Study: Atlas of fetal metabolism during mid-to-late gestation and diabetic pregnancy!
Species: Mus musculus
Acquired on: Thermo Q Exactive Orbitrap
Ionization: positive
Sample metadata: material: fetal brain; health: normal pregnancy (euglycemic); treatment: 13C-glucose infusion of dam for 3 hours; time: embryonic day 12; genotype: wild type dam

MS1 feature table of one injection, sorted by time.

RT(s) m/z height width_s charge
539 270.0636 1.8e4 13 -
539 219.0608 1.2e4 16 -
539 277.1987 8.9e3 19 -
542 324.0583 1.2e5 22 1
542 184.0665 9.7e4 19 -
542 588.0856 7.7e4 16 -
542 205.0817 7.0e4 19 -
542 88.1126 5.5e4 22 -
542 338.0853 4.5e4 26 -
542 379.9354 4.2e4 19 -
542 266.0864 3.2e4 16 -
542 261.9848 3.2e4 22 -
542 122.0813 3.2e4 271 -
542 459.9011 2.9e4 16 -
542 401.9174 2.8e4 26 -
542 402.0553 2.7e4 19 -
542 457.9250 1.8e4 19 -
542 686.0621 1.8e4 13 -
542 499.8943 1.6e4 19 -
542 408.0753 1.6e4 16 -
542 359.9612 1.5e4 16 -
542 120.9662 1.5e4 29 -
542 238.0919 1.1e4 32 -
542 160.1331 1.1e4 57 -
542 151.0865 8.0e3 23 -
545 219.0262 1.2e5 19 -
545 618.0728 7.9e4 42 -
545 617.8222 5.5e4 51 -
545 243.0260 4.9e4 26 -
545 256.9273 4.8e4 23 -
545 279.0469 4.5e4 16 -
545 257.1491 3.9e4 135 -
545 146.9801 3.5e4 227 -
545 261.1200 3.2e4 48 -
545 450.0767 3.2e4 16 -
545 156.0261 3.1e4 45 -
545 358.8751 2.8e4 19 -
545 452.0835 2.7e4 16 -
545 562.1535 2.6e4 13 -
545 265.1387 2.6e4 16 -
545 545.0435 2.4e4 16 -
545 321.1284 2.3e4 26 -
545 284.1334 2.2e4 23 -
545 112.0508 2.1e4 29 -
545 706.3679 2.1e4 42 -
545 152.0737 1.9e4 23 -
545 451.0797 1.7e4 13 -
545 346.0403 1.6e4 29 -
545 279.6854 1.5e4 26 -
545 605.0103 1.4e4 19 -
545 496.9698 1.4e4 13 -
545 210.0608 1.3e4 23 -
545 189.1483 1.3e4 96 -
545 192.0501 1.2e4 19 -
545 784.1565 1.1e4 13 -
545 342.0161 1.1e4 29 -
545 182.0812 1.0e4 13 -
545 284.2942 9.6e3 29 -
545 150.0582 8.2e3 36 -
549 617.9476 6.2e4 42 -
549 198.0760 5.5e4 19 -
549 469.0488 3.9e4 19 -
549 212.1116 3.8e4 128 -
549 240.9247 3.7e4 26 -
549 288.0319 3.5e4 16 -
549 293.1448 3.3e4 19 -
549 278.9092 3.2e4 23 -
549 706.0815 3.2e4 16 -
549 266.0500 3.0e4 19 -
549 215.1021 3.0e4 48 -
549 249.0459 2.7e4 23 -
549 336.8934 2.6e4 19 -
549 353.9200 2.4e4 19 -
549 414.8833 2.4e4 19 -
549 246.0360 2.3e4 23 -
549 289.0381 2.3e4 19 -
549 202.9766 2.1e4 16 -
549 244.0295 1.9e4 19 -
549 200.0827 1.7e4 16 -
549 199.0793 1.5e4 13 -
549 156.0570 1.5e4 20 -
549 157.0106 1.5e4 16 -
549 304.0592 1.5e4 16 -
549 273.9538 1.5e4 19 -
549 245.0328 1.4e4 23 -
549 398.9932 1.4e4 16 -
549 247.0395 1.1e4 16 -
549 118.1002 9.0e3 26 -
552 261.0365 9.1e4 19 -
552 204.0613 8.6e4 20 -
552 247.1031 7.1e4 16 -
552 227.2225 7.0e4 35 -
552 282.1000 6.6e4 32 1
552 267.0565 4.8e4 19 -
552 176.9613 4.7e4 32 -
552 264.0467 4.4e4 23 -
552 283.0184 4.3e4 19 -
552 617.6968 2.7e4 35 -
552 263.0430 2.6e4 26 -
552 193.9878 2.3e4 29 -
